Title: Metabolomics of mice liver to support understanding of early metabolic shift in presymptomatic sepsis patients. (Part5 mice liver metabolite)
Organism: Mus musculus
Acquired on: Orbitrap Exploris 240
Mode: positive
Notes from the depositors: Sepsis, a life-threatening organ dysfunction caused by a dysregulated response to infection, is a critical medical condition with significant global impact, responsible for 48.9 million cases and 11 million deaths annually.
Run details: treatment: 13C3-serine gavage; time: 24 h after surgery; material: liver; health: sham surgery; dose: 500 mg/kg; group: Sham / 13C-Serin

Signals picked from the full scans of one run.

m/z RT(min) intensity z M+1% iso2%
152.107 4.37 4.4e5 1 11 -
73.969 4.37 2.4e5 - - -
139.050 4.37 1.0e5 - - -
262.129 4.38 1.2e6 1 13 -
228.098 4.38 7.7e5 - - -
250.080 4.38 3.3e5 - - -
226.082 4.38 2.0e5 - - -
200.128 4.38 1.0e5 - - -
246.145 4.39 4.2e5 - - -
403.230 4.39 3.8e5 1 17 -
342.624 4.39 1.5e5 - - -
228.134 4.39 1.5e5 1 21 -
229.118 4.39 1.2e5 - - -
264.101 4.39 9.6e4 - - -
189.073 4.40 6.7e5 1 7 -
123.044 4.40 5.6e5 - - -
147.044 4.40 4.2e5 - - -
282.006 4.40 3.4e5 - - -
119.049 4.40 2.9e5 - - -
204.063 4.40 2.4e5 - - -
269.113 4.40 1.9e5 - - -
222.656 4.40 1.4e5 - - -
349.632 4.40 1.4e5 - - -
318.120 4.40 1.1e5 - - -
333.213 4.40 9.0e4 - - -
289.151 4.42 3.5e5 - - -
205.118 4.43 3.8e5 1 12 -
187.108 4.43 2.8e5 - - -
134.081 4.43 1.1e5 - - -
279.677 4.43 1.0e5 - - -
158.154 4.44 1.2e6 1 9 -
207.080 4.44 4.6e5 - - -
233.113 4.44 1.7e5 - - -
230.125 4.44 1.6e5 - - -
118.086 4.45 1.0e6 - - -
258.181 4.45 3.6e5 - - -
104.053 4.45 2.9e5 - - -
221.095 4.46 1.2e6 1 9 -
258.108 4.46 1.1e6 - - -
269.161 4.46 8.5e5 1 13 -
126.066 4.46 7.8e5 - - -
310.176 4.46 6.5e5 1 15 -
290.182 4.46 3.6e5 - - -
345.224 4.46 2.6e5 - - -
202.119 4.46 1.8e5 - - -
508.796 4.46 9.6e4 - - -
204.087 4.48 8.6e5 - - -
236.113 4.48 5.5e5 - - -
304.139 4.48 5.3e5 - - -
186.076 4.48 3.2e5 - - -
258.095 4.48 1.7e5 - - -
126.055 4.48 1.5e5 - - -
260.197 4.50 6.5e5 - - -
318.177 4.50 3.1e5 - - -
217.118 4.50 3.0e5 - - -
130.050 4.50 2.9e5 - - -
227.103 4.50 2.2e5 - - -
666.071 4.50 9.3e4 - - -
300.203 4.50 8.7e4 - - -
249.108 4.51 7.5e5 - - -
667.078 4.51 5.6e5 1 56 56
292.685 4.51 2.4e5 - - -
116.071 4.51 2.2e5 - - -
274.188 4.51 1.9e5 - - -
102.091 4.51 1.1e5 - - -
377.197 4.52 7.1e5 - - -
289.151 4.52 1.4e5 - - -
642.366 4.53 9.9e4 - - -
523.299 4.54 6.6e5 1 26 -
187.108 4.54 4.6e5 - - -
204.134 4.54 3.6e5 - - -
381.159 4.54 3.6e5 - - -
175.023 4.56 5.7e5 - - -
317.218 4.56 3.4e5 - - -
252.965 4.56 2.5e5 - - -
154.025 4.56 2.5e5 - - -
208.652 4.56 1.3e5 2 32 -
370.901 4.56 1.1e5 - - -
703.227 4.56 8.8e4 - - -
251.106 4.56 8.8e4 - - -
397.219 4.57 1.2e6 1 18 -
229.118 4.58 3.3e5 - - -
197.090 4.58 1.5e5 - - -
290.135 4.58 1.2e5 - - -
364.066 4.58 9.5e4 - - -
104.071 4.59 8.3e5 - - -
310.140 4.59 6.1e5 - - -
262.140 4.59 5.9e5 - - -
307.169 4.59 1.7e5 - - -
297.108 4.59 1.3e5 - - -
283.033 4.60 5.5e5 - - -
86.096 4.60 5.2e5 - - -
283.129 4.60 4.3e5 - - -
345.002 4.60 3.7e5 1 11 -
97.028 4.60 1.2e5 - - -
271.153 4.60 1.1e5 2 35 -
114.032 4.60 1.1e5 - - -
215.139 4.60 1.1e5 - - -
338.075 4.61 1.1e6 1 11 -
114.091 4.61 3.2e5 1 7 -
